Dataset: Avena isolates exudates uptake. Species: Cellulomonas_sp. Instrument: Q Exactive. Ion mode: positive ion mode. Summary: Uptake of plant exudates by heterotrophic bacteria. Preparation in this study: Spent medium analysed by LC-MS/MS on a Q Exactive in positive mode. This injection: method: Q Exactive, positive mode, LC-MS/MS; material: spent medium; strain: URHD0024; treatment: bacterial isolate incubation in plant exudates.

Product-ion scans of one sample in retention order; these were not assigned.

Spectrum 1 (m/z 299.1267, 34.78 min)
187.0018 / 1000, 130.9391 / 545, 243.0644 / 110, 153.0136 / 69, 75.0685 / 50

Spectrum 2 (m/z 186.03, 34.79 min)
181.0296 / 1000, 163.0188 / 982, 88.0225 / 322, 130.9392 / 29, 139.0189 / 28, 164.0227 / 27, 83.0863 / 26

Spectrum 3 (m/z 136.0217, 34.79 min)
136.0222 / 1000, 91.0550 / 38, 79.0678 / 32, 53.9130 / 31, 70.0821 / 28

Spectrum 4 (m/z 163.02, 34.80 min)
163.0188 / 1000, 105.0345 / 307, 139.0184 / 133, 121.0089 / 49, 67.0662 / 30, 80.0744 / 29, 55.9336 / 25

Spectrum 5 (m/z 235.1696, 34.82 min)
235.1701 / 1000, 128.9539 / 106, 179.1073 / 85, 144.9936 / 35, 57.0711 / 32, 86.0578 / 18, 114.8683 / 18, 88.1115 / 18, 96.8880 / 17, 95.1304 / 16

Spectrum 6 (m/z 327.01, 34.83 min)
98.9850 / 1000, 174.9931 / 338, 251.0011 / 160, 223.7428 / 27, 264.2569 / 25

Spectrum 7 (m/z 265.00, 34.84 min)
241.9885 / 1000, 223.9772 / 339, 256.0038 / 311, 196.9661 / 48, 143.0970 / 35, 87.1246 / 32, 228.1983 / 30, 172.1109 / 30, 170.0001 / 29

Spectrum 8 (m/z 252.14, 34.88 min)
98.9851 / 1000, 104.1078 / 596, 241.9887 / 206, 200.1158 / 56, 93.0191 / 56, 228.1279 / 50, 132.1037 / 43, 128.9755 / 41

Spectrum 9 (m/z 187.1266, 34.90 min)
187.1271 / 1000, 88.0225 / 977, 181.0294 / 366, 163.0190 / 286, 83.0866 / 151, 182.0336 / 68, 142.0687 / 39, 164.0220 / 38, 130.9392 / 35, 128.9543 / 20,
65.0981 / 19, 67.0479 / 19, 105.0491 / 17, 179.1782 / 17

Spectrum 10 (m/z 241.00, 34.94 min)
213.9936 / 1000, 223.9785 / 650, 232.0035 / 349, 157.0355 / 172, 178.8989 / 157, 212.9023 / 157, 105.8853 / 147, 108.9714 / 146, 173.8067 / 140

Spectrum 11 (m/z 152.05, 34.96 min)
152.0479 / 1000, 59.0741 / 189, 58.0663 / 141, 52.0684 / 7

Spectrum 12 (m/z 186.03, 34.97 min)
163.0188 / 1000, 181.0294 / 972, 88.0225 / 364, 139.0189 / 28, 130.9396 / 23, 83.0866 / 22, 128.9551 / 20, 145.0079 / 19, 94.9324 / 13, 72.9036 / 12

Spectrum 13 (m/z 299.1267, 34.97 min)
187.0018 / 1000, 130.9391 / 331, 243.0646 / 200, 220.0638 / 36

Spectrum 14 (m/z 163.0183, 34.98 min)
163.0188 / 1000, 105.0341 / 318, 139.0190 / 141, 121.0087 / 41, 150.0379 / 33, 98.0791 / 32, 72.0527 / 29

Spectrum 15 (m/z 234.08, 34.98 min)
234.0765 / 1000, 144.9938 / 682, 128.9541 / 433, 205.1231 / 165, 88.0229 / 125, 112.0743 / 102, 118.1468 / 87

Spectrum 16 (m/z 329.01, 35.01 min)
98.9851 / 1000, 174.9929 / 437, 252.9981 / 133, 176.9902 / 120, 251.0009 / 44, 292.7215 / 30, 157.8157 / 27, 63.0243 / 26

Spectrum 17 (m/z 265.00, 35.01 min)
241.9881 / 1000, 223.9779 / 434, 256.0037 / 342, 164.0579 / 38, 56.9885 / 30

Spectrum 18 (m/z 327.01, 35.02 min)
98.9851 / 1000, 174.9931 / 485, 251.0009 / 172, 271.0507 / 31, 118.0893 / 30

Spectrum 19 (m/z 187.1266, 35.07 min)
187.1271 / 1000, 88.0225 / 917, 163.0188 / 346, 181.0294 / 314, 83.0864 / 128, 130.9391 / 93, 164.0225 / 40, 182.0319 / 39, 105.0489 / 35, 142.0689 / 33,
128.9538 / 23, 124.0300 / 17

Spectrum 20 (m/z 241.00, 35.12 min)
213.9939 / 1000, 223.9776 / 962, 232.0049 / 660, 111.9841 / 175, 53.0502 / 132

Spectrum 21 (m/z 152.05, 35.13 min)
152.0479 / 1000, 59.0740 / 183, 58.0663 / 122

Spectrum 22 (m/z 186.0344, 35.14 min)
163.0187 / 1000, 181.0294 / 846, 88.0224 / 312, 130.9392 / 54, 121.0080 / 27, 182.0326 / 25, 83.0864 / 24, 139.0186 / 21, 142.0689 / 17, 164.0230 / 14,
92.8653 / 12, 53.0317 / 11

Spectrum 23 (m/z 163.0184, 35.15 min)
163.0188 / 1000, 105.0345 / 272, 139.0189 / 142, 121.0083 / 59, 99.9789 / 32, 67.9026 / 29, 89.0158 / 28

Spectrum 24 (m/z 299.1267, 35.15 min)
187.0017 / 1000, 130.9391 / 421, 243.0638 / 204, 188.0022 / 49, 188.1274 / 47, 57.0710 / 44, 121.1548 / 43, 106.0634 / 43, 140.0069 / 39, 64.9272 / 36

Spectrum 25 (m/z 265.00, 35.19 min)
241.9884 / 1000, 223.9779 / 436, 256.0041 / 287, 56.0493 / 33, 52.9307 / 32

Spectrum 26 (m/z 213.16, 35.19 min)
213.1609 / 1000, 88.0767 / 781, 188.2220 / 92, 147.8969 / 81, 85.0525 / 71

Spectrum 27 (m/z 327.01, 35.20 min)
98.9850 / 1000, 174.9928 / 540, 251.0011 / 149, 283.8027 / 31, 84.0323 / 31, 156.1168 / 29, 75.0418 / 26

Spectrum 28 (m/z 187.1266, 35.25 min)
88.0225 / 1000, 187.1271 / 991, 181.0292 / 328, 163.0188 / 288, 83.0866 / 173, 164.0221 / 38, 142.0690 / 38, 182.0327 / 33, 105.0493 / 33, 130.9393 / 30,
128.9541 / 24, 114.9617 / 23, 63.0301 / 19

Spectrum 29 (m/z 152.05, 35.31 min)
152.0479 / 1000, 59.0740 / 167, 58.0663 / 146, 139.9253 / 12, 136.8356 / 11

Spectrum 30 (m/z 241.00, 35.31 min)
213.9934 / 1000, 232.0036 / 270
